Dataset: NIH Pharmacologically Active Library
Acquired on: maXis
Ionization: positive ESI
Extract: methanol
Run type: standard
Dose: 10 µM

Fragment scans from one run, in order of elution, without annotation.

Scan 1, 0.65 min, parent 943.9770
* 107.965 483
* 264.102 225
* 415.265 275
* 503.611 350
* 614.421 42
* 778.864 267
* 809.607 358
* 835.471 192
* 943.974 1000

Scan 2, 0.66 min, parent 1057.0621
* 136.071 283
* 587.842 271
* 602.081 201
* 683.002 233
* 689.938 151
* 723.846 277
* 737.690 226
* 792.560 176
* 812.634 164
* 879.985 126
* 880.091 220
* 928.654 120
* 935.527 69
* 943.978 1000
* 944.022 705
* 944.987 296
* 945.028 201
* 945.954 88
* 946.407 101
* 946.848 101
* 949.367 82
* 1039.969 88

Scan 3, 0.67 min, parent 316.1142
* 82.934 362
* 105.069 333
* 123.087 371
* 126.009 343
* 132.060 514
* 152.112 467
* 154.025 371
* 155.017 371
* 155.881 381
* 180.979 400
* 184.045 419
* 218.044 438
* 218.962 390
* 230.922 419
* 238.114 343
* 245.092 428
* 256.909 390
* 257.047 352
* 260.035 419
* 260.061 1000
* 262.061 428
* 284.084 419

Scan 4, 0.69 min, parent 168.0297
* 104.857 482
* 104.871 161
* 120.078 366
* 121.974 303
* 123.018 500
* 124.162 161
* 126.009 447
* 134.048 303
* 151.007 1000

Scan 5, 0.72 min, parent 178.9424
* 62.988 430
* 101.002 1000
* 107.045 548
* 107.082 376

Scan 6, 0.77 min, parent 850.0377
* 107.972 373
* 155.983 336
* 216.949 336
* 325.893 245
* 410.836 336
* 456.769 282
* 460.986 245
* 497.702 218
* 564.950 182
* 647.421 155
* 659.448 273
* 670.298 218
* 675.994 309
* 708.671 282
* 710.675 400
* 743.742 336
* 807.956 1000
* 808.017 818
* 808.074 327
* 808.153 200
* 808.912 164
* 809.007 273

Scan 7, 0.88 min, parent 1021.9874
* 101.002 134
* 114.093 130
* 179.963 150
* 209.117 125
* 383.795 134
* 411.890 150
* 415.039 134
* 577.145 121
* 611.013 146
* 667.703 134
* 722.803 121
* 742.711 166
* 746.638 178
* 771.799 150
* 823.703 174
* 898.958 125
* 943.997 1000
* 944.389 125
* 945.023 235
* 945.992 109
* 948.308 117
* 969.925 113

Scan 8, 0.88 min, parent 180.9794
* 93.071 273
* 101.003 1000
* 136.953 259
* 152.063 245

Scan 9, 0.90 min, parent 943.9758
* 187.048 229
* 376.831 770
* 378.781 646
* 381.075 104
* 396.480 104
* 560.973 833
* 562.813 667
* 563.507 667
* 618.657 667
* 632.676 791
* 636.688 646
* 701.451 1000
* 708.946 562
* 730.846 1000
* 764.654 479
* 785.661 521
* 798.765 417
* 823.051 541
* 829.883 625
* 929.947 187
* 941.912 562

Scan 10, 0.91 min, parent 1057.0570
* 136.073 824
* 137.075 259
* 140.059 229
* 158.962 182
* 175.031 282
* 211.991 259
* 323.368 241
* 500.863 177
* 576.613 177
* 598.526 194
* 604.829 241
* 609.694 206
* 751.016 182
* 869.748 282
* 943.927 276
* 943.990 1000
* 944.088 265
* 944.975 212
* 945.930 188
* 948.711 212
* 977.936 182
* 995.976 194

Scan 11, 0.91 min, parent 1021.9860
* 117.902 406
* 133.983 283
* 327.231 321
* 430.842 255
* 453.961 340
* 528.472 311
* 576.819 415
* 626.708 377
* 698.902 123
* 762.844 462
* 766.289 434
* 782.902 208
* 793.716 377
* 824.536 292
* 854.576 302
* 943.965 830
* 944.003 1000
* 945.015 236
* 945.991 340
* 948.589 94
* 1006.986 226

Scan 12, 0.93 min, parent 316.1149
* 107.049 1000
* 123.080 281
* 125.015 333
* 129.069 415
* 134.950 304
* 135.115 400
* 141.023 363
* 147.075 281
* 153.983 467
* 154.023 474
* 154.057 341
* 162.977 378
* 163.112 407
* 176.937 326
* 177.101 355
* 195.107 393
* 196.114 400
* 197.027 363
* 197.080 304
* 262.065 341
* 281.146 319
* 288.124 311
